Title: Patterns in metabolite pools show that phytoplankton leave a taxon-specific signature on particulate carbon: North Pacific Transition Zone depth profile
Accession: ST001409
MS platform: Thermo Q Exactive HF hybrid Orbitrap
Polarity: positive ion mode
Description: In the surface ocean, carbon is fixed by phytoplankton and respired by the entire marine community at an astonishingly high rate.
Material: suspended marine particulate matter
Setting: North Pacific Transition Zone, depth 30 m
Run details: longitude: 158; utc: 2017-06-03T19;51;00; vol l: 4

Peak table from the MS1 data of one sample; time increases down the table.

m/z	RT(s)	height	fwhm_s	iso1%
225.207	614	5.0e4	34	-
185.128	615	1.5e5	7	-
125.107	615	1.5e5	43	-
174.043	615	1.0e5	9	-
282.279	615	8.4e4	16	-
150.103	615	5.7e4	39	-
757.016	615	4.3e4	11	-
126.066	616	2.3e5	29	-
268.014	616	1.6e5	30	-
106.087	616	1.5e5	27	-
117.147	616	1.4e5	33	-
166.098	616	1.4e5	39	-
338.342	616	9.7e4	15	-
139.087	616	7.4e4	21	-
177.087	616	6.9e4	12	-
91.055	616	5.7e4	24	-
831.102	616	5.0e4	6	-
313.176	616	4.8e4	34	-
167.093	616	4.8e4	27	-
215.094	617	2.7e5	29	-
400.244	617	1.1e5	31	-
231.134	617	9.0e4	29	-
139.018	617	8.3e4	20	-
210.160	617	7.7e4	22	-
230.140	617	6.6e4	36	-
149.082	617	5.2e4	25	-
292.014	618	1.0e5	15	-
191.070	618	5.5e4	7	-
210.076	618	4.6e4	5	-
121.032	619	1.6e5	30	-
139.058	619	5.6e4	30	-
181.170	620	1.2e5	39	-
200.092	620	1.0e5	9	-
212.895	620	7.7e4	8	-
211.300	620	7.0e4	16	-
423.183	620	6.9e4	13	-
147.076	620	6.4e4	9	-
172.181	620	5.9e4	23	-
187.108	620	5.0e4	15	-
231.074	620	4.7e4	5	-
157.097	620	4.6e4	12	-
170.129	620	4.6e4	9	-
112.076	620	4.6e4	31	-
122.060	620	4.4e4	10	-
153.077	620	4.3e4	17	-
168.069	621	2.6e5	26	-
117.066	621	8.7e4	17	-
152.071	621	7.4e4	17	-
180.102	621	5.6e4	34	-
239.115	621	5.6e4	6	-
234.077	621	5.5e4	17	-
146.081	621	5.3e4	10	-
187.075	621	4.9e4	8	-
315.158	621	4.7e4	7	-
228.086	621	4.3e4	7	-
93.058	622	6.6e4	10	-
87.045	623	4.2e5	4	-
196.074	623	1.7e5	9	-
120.045	623	9.1e4	9	-
91.030	623	4.7e4	15	-
270.148	623	4.4e4	24	-
175.108	624	1.5e5	10	-
79.022	624	8.5e4	10	-
189.123	625	3.8e5	8	10
97.029	625	1.8e5	8	-
163.060	625	9.4e4	10	-
103.039	625	7.9e4	8	-
145.050	625	7.2e4	6	-
91.040	625	6.1e4	10	-
242.079	626	4.5e5	9	9
93.055	626	1.6e5	10	-
128.071	626	1.4e5	7	-
85.029	626	1.1e5	12	-
147.113	626	1.1e5	19	-
143.154	626	8.9e4	14	-
85.085	626	7.1e4	38	-
105.043	626	6.1e4	15	-
356.280	626	5.7e4	37	-
498.058	626	4.7e4	15	-
100.076	628	1.5e5	42	-
63.027	628	1.4e5	9	-
222.112	628	1.3e5	43	-
139.123	628	5.9e4	36	-
101.060	629	3.9e5	8	-
361.161	629	1.7e5	10	-
246.181	629	7.4e4	20	-
136.022	629	5.1e4	22	-
142.086	630	4.3e4	17	-
266.160	631	2.0e5	8	-
385.129	631	1.1e5	10	-
165.102	631	4.9e4	34	-
286.045	631	4.8e4	12	-
112.051	631	4.4e4	30	-
158.118	632	2.4e5	9	-
207.098	632	6.6e4	12	-
200.103	632	5.4e4	8	-
343.042	632	5.2e4	7	-
138.055	633	3.9e5	19	-
135.078	633	1.4e5	8	-
244.105	633	1.2e5	8	-
